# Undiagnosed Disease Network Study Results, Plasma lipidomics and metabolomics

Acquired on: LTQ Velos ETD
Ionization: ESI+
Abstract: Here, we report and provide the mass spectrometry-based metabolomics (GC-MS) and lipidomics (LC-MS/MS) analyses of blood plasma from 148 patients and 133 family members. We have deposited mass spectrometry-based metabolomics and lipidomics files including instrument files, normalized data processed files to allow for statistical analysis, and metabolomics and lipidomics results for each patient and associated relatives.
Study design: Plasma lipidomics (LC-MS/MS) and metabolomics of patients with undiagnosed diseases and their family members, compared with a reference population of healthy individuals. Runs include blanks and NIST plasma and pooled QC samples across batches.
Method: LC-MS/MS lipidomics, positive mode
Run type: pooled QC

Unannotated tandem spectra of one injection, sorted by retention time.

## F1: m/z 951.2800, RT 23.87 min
```text
866.681  100
892.656  72
890.398  66
891.441  48
808.844  44
914.755  36
835.744  34
594.916  32
727.101  32
865.591  22
918.743  21
915.766  20
615.228  19
893.584  16
913.765  15
916.381  14
863.140  13
906.147  13
```

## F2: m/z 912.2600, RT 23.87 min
```text
431.027  100
433.015  88
432.045  84
357.040  64
430.051  40
358.031  37
359.017  35
356.032  29
342.952  28
434.009  28
355.041  25
429.012  23
343.978  19
344.979  19
341.956  15
282.987  14
434.986  13
359.969  11
```

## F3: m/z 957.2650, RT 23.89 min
```text
264.268  100
252.268  15
265.271  14
282.279  10
632.635  6
910.657  5
417.094  5
779.615  5
778.621  5
554.864  5
494.475  4
148.969  4
565.639  4
332.913  4
648.680  4
343.364  4
758.273  4
174.206  4
```

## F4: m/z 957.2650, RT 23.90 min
```text
632.590  100
264.224  89
614.603  88
838.646  60
837.660  42
633.575  41
615.713  28
265.220  17
938.621  15
897.674  14
911.675  14
617.614  14
616.765  13
576.488  10
774.648  9
840.799  8
910.628  8
821.358  8
```

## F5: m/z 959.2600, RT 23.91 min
```text
900.668  100
941.045  78
838.724  78
877.650  52
265.260  47
839.655  43
264.309  40
901.539  39
833.479  39
942.610  36
810.539  33
916.719  32
899.561  28
614.532  27
841.784  24
913.566  24
634.642  24
912.597  22
```

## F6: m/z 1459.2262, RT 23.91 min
```text
1335.874  100
1247.826  35
1352.076  29
1321.947  25
1424.183  22
1410.126  22
1233.944  14
1159.986  8
1262.069  7
1425.583  7
1320.981  6
1145.836  5
1158.884  5
1233.033  4
1426.239  4
1174.058  4
1423.366  3
1442.225  3
```

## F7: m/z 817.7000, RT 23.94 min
```text
183.994  100
185.027  28
799.638  20
186.029  9
```

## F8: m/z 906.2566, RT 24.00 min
```text
355.069  100
341.017  88
221.084  71
281.051  51
359.028  47
149.045  41
429.089  32
225.043  31
299.061  24
147.065  22
285.009  19
400.984  18
415.037  18
266.999  16
239.095  16
207.032  15
184.073  10
326.963  6
```

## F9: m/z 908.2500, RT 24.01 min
```text
221.084  100
355.069  95
341.017  94
281.051  76
357.067  58
149.045  57
356.070  54
343.015  48
225.042  39
359.027  39
299.061  35
342.017  34
147.065  32
429.088  32
285.010  30
207.031  25
431.088  24
222.084  22
```

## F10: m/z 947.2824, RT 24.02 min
```text
815.672  100
911.526  56
567.697  50
928.605  26
663.511  21
822.483  19
897.941  17
920.704  17
918.274  14
929.480  14
887.452  12
914.453  11
367.362  9
930.577  8
888.637  7
838.736  7
708.292  6
902.592  6
```

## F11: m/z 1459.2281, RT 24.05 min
```text
1335.979  100
1321.939  61
1409.770  55
1247.973  33
1233.800  23
1261.894  17
1352.113  16
1334.896  16
1425.858  15
1423.891  13
1247.202  12
1320.890  12
1351.483  11
1441.953  9
1232.919  8
1173.888  8
1159.939  6
1145.852  5
```

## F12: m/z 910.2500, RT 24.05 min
```text
357.067  100
221.084  91
343.015  75
356.070  60
355.070  60
341.018  50
342.018  49
222.084  48
281.052  48
149.045  48
361.025  46
283.047  40
147.066  37
344.015  34
431.085  33
299.060  33
225.043  32
223.080  32
```

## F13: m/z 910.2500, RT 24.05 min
```text
431.027  100
429.024  43
356.988  42
430.070  39
342.972  36
432.026  33
354.989  26
433.110  26
356.071  23
893.186  19
341.982  17
358.070  17
340.947  13
359.048  11
344.022  10
281.026  10
267.056  9
505.091  9
```

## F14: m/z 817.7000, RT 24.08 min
```text
184.033  100
185.029  27
799.762  19
186.035  9
```

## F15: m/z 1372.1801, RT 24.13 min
```text
1338.965  100
1250.830  27
1337.941  13
1176.599  5
1354.894  5
1162.862  4
1249.926  3
1248.949  2
1264.866  2
```

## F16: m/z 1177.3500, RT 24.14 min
```text
237.079  100
238.079  33
239.077  21
698.189  7
1114.099  7
332.686  6
340.359  6
385.314  6
861.694  6
908.728  6
131.167  6
139.874  5
```

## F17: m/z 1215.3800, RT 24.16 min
```text
1215.377  100
1169.979  46
1126.928  23
648.465  16
1179.519  11
831.259  11
1173.386  10
1038.853  10
856.664  9
1163.821  9
1053.053  9
1209.992  9
778.452  7
1159.483  6
1097.228  5
1178.648  5
1123.117  4
567.533  4
```

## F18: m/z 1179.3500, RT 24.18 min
```text
1130.168  100
1129.275  14
908.220  3
906.141  2
```

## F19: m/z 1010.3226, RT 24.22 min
```text
236.981  100
311.069  15
354.952  11
371.016  8
429.064  7
385.076  5
206.932  5
445.072  5
459.071  4
280.989  4
607.142  4
681.140  4
502.979  3
266.965  3
755.130  3
340.975  2
294.941  2
978.250  2
```

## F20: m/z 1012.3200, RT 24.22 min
```text
237.079  100
238.079  20
239.075  18
223.064  6
311.096  5
163.061  3
221.084  3
207.067  2
225.044  2
207.031  2
```

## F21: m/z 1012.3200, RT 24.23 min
```text
237.079  100
238.156  31
239.082  21
311.154  15
357.179  9
371.198  7
355.096  7
313.337  6
445.190  6
385.053  6
461.261  6
447.142  5
607.184  5
221.180  5
356.290  5
373.202  5
905.249  4
757.297  4
```

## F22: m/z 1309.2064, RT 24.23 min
```text
1275.985  100
1187.880  43
1275.348  29
1099.837  14
1291.864  12
1186.942  8
1113.913  7
1025.968  3
1112.973  2
```

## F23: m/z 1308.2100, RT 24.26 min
```text
1274.891  100
1186.919  39
1098.846  14
1291.044  12
1112.861  7
1186.245  6
1024.820  5
1290.407  4
1200.966  3
```

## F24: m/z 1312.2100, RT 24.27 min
```text
1278.887  100
1190.951  28
1295.040  15
1102.857  9
1190.013  8
1116.982  5
1277.636  5
1294.102  4
1028.864  4
1101.997  4
1188.896  3
1204.984  3
1100.812  3
1115.945  2
1204.186  2
```

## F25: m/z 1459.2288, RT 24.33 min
```text
1322.988  100
1425.358  79
1337.134  70
1249.007  60
1411.199  57
1234.980  42
1336.351  27
1013.110  24
1427.072  22
1145.878  21
1424.164  21
1174.333  18
594.953  17
1409.903  16
849.822  16
489.117  14
1247.046  13
1353.389  13
```

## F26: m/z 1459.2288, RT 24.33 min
```text
1335.984  100
1247.990  36
1423.902  35
1409.973  33
1322.037  31
1352.080  25
1335.103  20
1246.839  9
1233.988  8
1426.161  7
1159.922  6
1261.948  6
1320.999  6
1351.002  6
1424.642  4
1174.008  4
1442.008  4
1232.836  4
```

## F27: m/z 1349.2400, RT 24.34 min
```text
1172.987  100
1260.963  58
1313.916  57
1186.918  56
1331.229  32
1230.864  31
1232.633  27
1084.834  27
817.003  24
1247.432  21
809.716  21
744.842  19
1331.842  18
1304.593  18
577.709  16
867.837  13
1154.718  13
1143.596  12
```

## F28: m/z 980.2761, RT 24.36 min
```text
281.051  100
341.017  92
221.084  85
355.069  79
149.045  53
299.061  48
359.028  46
415.036  40
225.043  37
147.065  28
207.032  22
429.088  22
285.009  19
239.095  19
400.984  17
266.999  17
326.965  12
344.976  11
```

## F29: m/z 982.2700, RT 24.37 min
```text
221.084  100
281.051  98
149.045  79
341.017  78
355.069  61
299.061  53
225.043  46
359.028  42
147.065  39
342.018  37
282.051  34
343.015  34
415.036  32
357.067  32
356.070  30
283.048  29
207.032  28
239.095  24
```

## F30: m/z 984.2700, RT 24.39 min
```text
221.084  100
281.051  94
149.045  85
343.016  69
357.067  69
283.048  65
341.018  65
355.070  55
225.043  49
147.066  47
282.052  46
342.018  42
299.061  41
223.080  35
361.025  35
301.059  33
356.069  33
222.086  33
```

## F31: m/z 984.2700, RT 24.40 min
```text
431.076  100
281.053  86
283.087  82
505.042  73
430.124  60
432.191  56
429.088  56
282.101  53
504.088  47
355.148  45
506.119  42
357.060  40
507.155  39
343.036  36
341.061  35
503.098  28
342.035  27
433.091  25
```

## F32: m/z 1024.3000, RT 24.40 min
```text
988.981  100
884.776  88
853.745  78
356.018  72
1007.692  35
912.290  35
504.043  31
996.655  29
1005.405  29
285.211  29
936.894  25
802.935  24
711.718  21
910.506  17
```

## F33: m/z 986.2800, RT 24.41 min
```text
431.085  100
283.051  98
433.061  74
507.059  73
432.077  70
505.134  64
357.080  58
506.104  54
281.038  50
282.051  47
430.083  43
284.060  43
343.028  41
285.137  40
358.141  34
429.050  30
356.061  27
359.068  26
```

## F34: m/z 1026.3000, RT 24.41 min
```text
977.266  100
938.897  52
1017.037  41
352.207  35
1008.591  35
966.760  23
968.889  22
975.839  22
992.641  21
465.518  21
997.541  21
534.933  20
429.082  18
803.870  18
852.745  18
995.735  16
987.740  15
996.756  12
```

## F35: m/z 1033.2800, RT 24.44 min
```text
999.837  100
966.623  56
851.866  47
687.603  39
983.806  35
948.545  30
957.716  29
722.531  26
985.035  26
1014.633  24
352.227  21
1000.908  21
395.177  20
997.361  19
822.964  19
501.122  18
849.759  17
998.040  17
```

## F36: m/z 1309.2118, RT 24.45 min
```text
1276.970  100
1188.787  85
1292.883  63
1100.854  29
1276.278  18
1261.093  16
1114.955  15
1202.922  10
1026.969  6
1293.595  6
1221.944  5
1187.035  5
1099.083  4
1025.959  4
1189.533  3
1113.817  3
1112.926  3
729.889  2
```

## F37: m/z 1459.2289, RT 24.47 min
```text
1425.095  100
1337.091  67
1335.999  36
1249.035  34
1322.913  31
1235.044  30
1353.089  26
1248.207  20
1001.939  19
1411.157  15
1392.638  12
1351.873  11
1427.332  8
1335.129  8
1391.135  7
1247.073  7
1175.082  6
1312.945  5
```

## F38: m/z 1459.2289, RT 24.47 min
```text
1335.882  100
1423.847  49
1247.825  36
1261.928  29
1321.834  25
1351.843  23
1409.939  15
1334.848  12
1233.921  11
1426.018  9
1173.995  7
1159.848  6
1320.899  6
1246.792  5
1442.032  4
1409.075  4
1145.806  4
1260.927  3
```

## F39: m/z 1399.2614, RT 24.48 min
```text
1276.974  100
1350.980  28
1276.128  25
1293.067  25
1365.004  25
1189.049  24
1263.003  21
1188.212  15
1174.983  12
1100.950  10
1367.098  9
1203.020  6
1086.896  6
1292.181  6
1100.032  6
1114.936  6
1186.796  4
1099.001  4
```

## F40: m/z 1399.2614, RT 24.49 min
```text
1276.028  100
1275.264  40
1187.994  38
1292.087  28
1262.024  24
1349.985  20
1099.973  15
1173.973  14
1364.025  13
1114.052  11
1186.972  8
1291.030  6
1099.002  5
1365.902  5
1202.022  5
1113.123  4
1085.841  3
1261.322  3
```

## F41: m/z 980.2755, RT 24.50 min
```text
341.017  100
281.051  99
355.069  94
221.084  85
149.045  60
299.061  52
359.028  48
225.042  44
415.035  43
147.065  30
207.032  27
285.009  21
239.095  20
429.087  20
400.984  19
266.999  18
344.975  12
326.967  12
```

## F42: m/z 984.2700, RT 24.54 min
```text
431.040  100
283.178  80
505.085  69
280.991  62
429.074  55
430.135  48
432.116  43
282.047  41
504.171  39
357.132  37
343.028  33
433.124  33
507.115  32
506.106  32
355.164  30
340.995  28
356.122  24
249.082  19
```

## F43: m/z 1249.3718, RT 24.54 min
```text
237.079  100
238.079  21
239.075  11
207.068  8
223.063  7
163.060  6
311.098  5
281.050  5
149.046  3
221.087  3
547.240  3
672.706  2
431.268  2
946.155  2
682.869  2
695.411  2
417.251  2
193.826  2
```

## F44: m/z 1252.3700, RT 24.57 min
```text
237.079  100
238.079  38
239.076  30
223.063  6
207.031  5
207.067  5
163.061  5
1189.148  5
149.044  5
240.082  4
1232.270  4
573.826  4
449.148  4
910.480  4
169.825  4
454.316  4
533.529  4
112.904  4
```

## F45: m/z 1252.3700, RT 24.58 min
```text
1203.101  100
1202.166  17
981.067  4
1219.156  4
980.167  4
979.113  2
```

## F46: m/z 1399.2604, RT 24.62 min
```text
1277.059  100
1293.051  31
1276.395  30
1189.166  21
1101.013  19
1365.073  18
1351.070  18
1263.026  15
1188.410  13
1115.054  7
1203.086  6
1275.211  5
1277.855  4
1175.045  4
1366.928  4
1262.367  4
1381.385  3
1012.943  3
```

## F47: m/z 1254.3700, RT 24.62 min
```text
1205.141  100
1221.127  12
1204.018  11
982.293  3
1133.036  3
981.358  2
983.189  2
```

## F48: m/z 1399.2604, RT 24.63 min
```text
1276.068  100
1188.061  38
1292.063  34
1275.396  29
1261.959  19
1364.259  18
1099.990  14
1350.215  12
1174.066  12
1291.425  12
1113.979  8
1365.972  7
1187.067  7
1311.064  5
1349.583  5
1202.027  5
1098.934  4
1085.944  4
```

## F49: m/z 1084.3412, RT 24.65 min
```text
237.020  100
238.092  38
311.037  19
355.065  10
281.006  10
428.990  9
340.997  9
371.074  9
445.090  8
682.156  7
608.109  7
356.018  7
385.107  6
756.186  6
607.152  5
446.092  5
312.054  5
459.146  5
```

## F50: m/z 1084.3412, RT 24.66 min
```text
237.027  100
311.039  19
354.995  13
371.035  12
429.013  10
459.035  9
444.998  8
385.018  8
607.036  8
281.004  7
533.079  6
340.995  5
681.063  5
755.196  4
977.209  4
503.084  4
829.297  4
903.082  3
```

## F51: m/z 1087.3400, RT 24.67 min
```text
237.079  100
238.080  34
239.075  21
223.064  6
207.068  5
240.077  3
311.098  3
221.084  3
149.044  3
207.031  2
312.099  2
225.045  2
```

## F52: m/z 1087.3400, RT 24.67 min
```text
236.999  100
238.013  49
238.974  25
310.990  19
371.027  13
355.000  10
280.983  9
357.094  8
312.083  7
356.104  6
340.968  5
683.014  5
239.968  5
313.091  5
282.928  5
429.155  4
430.252  4
1055.284  4
```

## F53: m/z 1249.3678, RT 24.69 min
```text
1201.252  100
1216.967  29
1200.388  17
1128.722  8
979.297  5
1233.149  4
1041.042  4
1143.159  3
1129.392  3
978.399  3
1055.114  3
```

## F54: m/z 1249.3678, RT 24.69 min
```text
1200.053  100
1216.083  23
1128.165  11
1232.036  9
1040.017  5
1142.050  5
977.727  4
978.371  4
1127.232  3
1198.597  3
1054.063  3
904.154  3
1200.795  2
1214.986  2
```

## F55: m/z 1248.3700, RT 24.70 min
```text
1199.079  100
1215.107  34
1127.046  13
977.175  7
1197.851  6
1214.380  6
1231.087  5
1053.041  5
1038.931  5
1140.976  5
964.957  4
311.069  3
903.009  2
976.514  2
1230.295  2
```

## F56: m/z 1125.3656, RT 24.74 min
```text
1107.799  100
1065.831  84
1106.950  50
735.766  40
837.543  36
1089.118  35
1064.708  35
1075.859  32
1040.688  32
1007.538  29
1076.927  26
1066.822  24
1089.750  20
1108.660  19
879.641  18
871.370  18
789.687  16
1067.875  15
```

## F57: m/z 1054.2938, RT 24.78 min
```text
355.070  100
281.051  98
221.084  95
341.017  75
149.045  58
299.061  50
225.043  40
359.028  39
415.036  35
147.066  29
285.009  27
266.999  25
207.032  23
400.984  22
239.095  20
326.966  16
344.976  12
429.089  10
```

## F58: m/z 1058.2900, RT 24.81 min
```text
221.084  100
281.051  84
149.045  76
355.070  73
357.067  73
356.070  52
343.015  51
341.016  49
283.048  48
225.043  46
299.061  44
282.051  44
223.080  38
147.065  38
342.018  36
222.085  33
417.034  27
301.058  26
```

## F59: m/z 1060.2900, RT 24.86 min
```text
356.991  100
357.991  49
355.995  48
355.010  48
358.985  41
430.993  39
282.991  39
280.962  30
505.072  30
507.035  25
433.073  25
281.983  25
432.021  25
506.059  21
430.037  20
283.977  17
342.930  16
268.923  15
```

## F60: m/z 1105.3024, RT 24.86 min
```text
1088.058  100
761.371  77
1072.480  54
325.299  51
1088.872  47
1046.231  47
1003.213  47
1075.874  36
1062.011  35
1057.164  29
849.457  28
285.037  27
759.463  26
1047.911  25
1077.508  24
613.863  22
1096.396  21
988.794  21
```

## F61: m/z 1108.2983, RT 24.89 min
```text
1074.810  100
1023.554  21
989.599  18
1049.859  17
924.708  16
861.669  15
951.903  13
1084.453  11
992.205  11
1091.712  10
1055.615  10
535.648  9
415.023  9
1061.759  9
1059.308  8
530.559  8
1086.527  7
1088.678  7
```

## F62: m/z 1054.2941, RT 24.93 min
```text
281.051  100
221.084  99
355.069  95
149.044  61
341.017  52
356.070  51
299.061  47
225.042  42
282.051  33
342.017  32
359.028  32
147.065  30
415.036  28
266.999  26
285.009  26
239.094  25
207.032  22
222.084  22
```

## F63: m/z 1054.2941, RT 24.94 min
```text
355.069  100
221.084  89
281.051  85
341.017  65
149.045  48
299.061  42
359.028  35
225.042  35
415.036  32
147.065  26
285.010  23
207.032  22
239.095  21
400.984  20
266.999  20
326.965  13
344.977  10
429.088  10
```

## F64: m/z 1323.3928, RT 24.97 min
```text
1274.347  100
1273.704  50
1052.270  14
1051.067  5
978.227  4
311.170  2
```

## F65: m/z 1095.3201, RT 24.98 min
```text
1077.841  100
1077.077  76
729.653  48
1078.711  45
813.681  43
1059.188  37
948.851  37
1074.850  33
430.369  32
812.733  29
1035.623  22
703.671  21
1058.049  18
509.428  14
1019.554  10
1083.828  10
```

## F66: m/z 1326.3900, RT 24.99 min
```text
237.079  100
238.079  34
239.076  31
223.063  8
163.059  7
465.680  7
207.068  7
538.321  5
464.983  5
957.821  5
311.094  5
1163.595  5
690.321  5
1137.565  5
1188.375  5
769.220  5
573.662  4
1157.010  4
```

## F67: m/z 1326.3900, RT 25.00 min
```text
1277.118  100
1276.055  12
1055.322  6
1054.323  3
1053.340  3
```

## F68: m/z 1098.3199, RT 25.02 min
```text
1079.200  100
918.144  82
1079.924  79
1040.816  74
548.838  63
1063.143  63
1011.048  61
1039.790  57
1022.342  55
1038.731  52
1077.210  50
973.400  43
791.691  38
742.922  37
1070.707  35
1075.532  30
1067.653  30
1049.738  29
```

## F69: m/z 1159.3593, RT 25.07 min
```text
237.079  100
238.081  20
239.075  12
311.096  6
464.979  5
528.613  5
998.641  4
481.790  4
112.954  4
508.769  4
983.512  4
927.730  4
122.000  4
898.640  4
380.259  3
```

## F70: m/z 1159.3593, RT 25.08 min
```text
237.069  100
311.083  38
355.023  26
238.033  23
269.013  18
683.083  18
281.064  18
1127.057  17
431.101  17
371.041  16
250.907  16
904.921  16
372.020  14
459.224  12
341.048  12
1128.236  12
342.988  12
312.076  11
```

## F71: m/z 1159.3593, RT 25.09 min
```text
237.044  100
311.074  50
355.003  24
1052.156  22
830.276  20
977.533  19
238.079  16
384.985  16
607.104  15
429.042  14
280.926  12
355.951  11
978.185  11
608.071  11
370.968  11
755.095  10
531.092  10
370.127  10
```

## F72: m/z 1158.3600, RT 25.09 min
```text
237.124  100
355.041  37
311.041  35
281.022  19
607.172  19
903.259  16
429.107  16
829.153  14
755.164  13
445.183  12
681.068  12
341.021  12
266.977  12
371.028  11
459.183  10
369.127  9
977.125  8
533.158  8
```

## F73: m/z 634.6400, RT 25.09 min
```text
265.272  100
264.268  75
266.275  27
283.282  23
282.279  18
616.636  15
253.272  12
252.268  9
368.388  9
284.285  7
254.275  3
634.645  3
369.391  3
```

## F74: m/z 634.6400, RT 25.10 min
```text
616.607  100
265.261  50
264.265  38
266.262  26
615.667  19
604.613  12
283.273  6
282.250  5
369.375  4
368.359  4
603.640  3
284.285  3
614.803  2
370.382  2
```
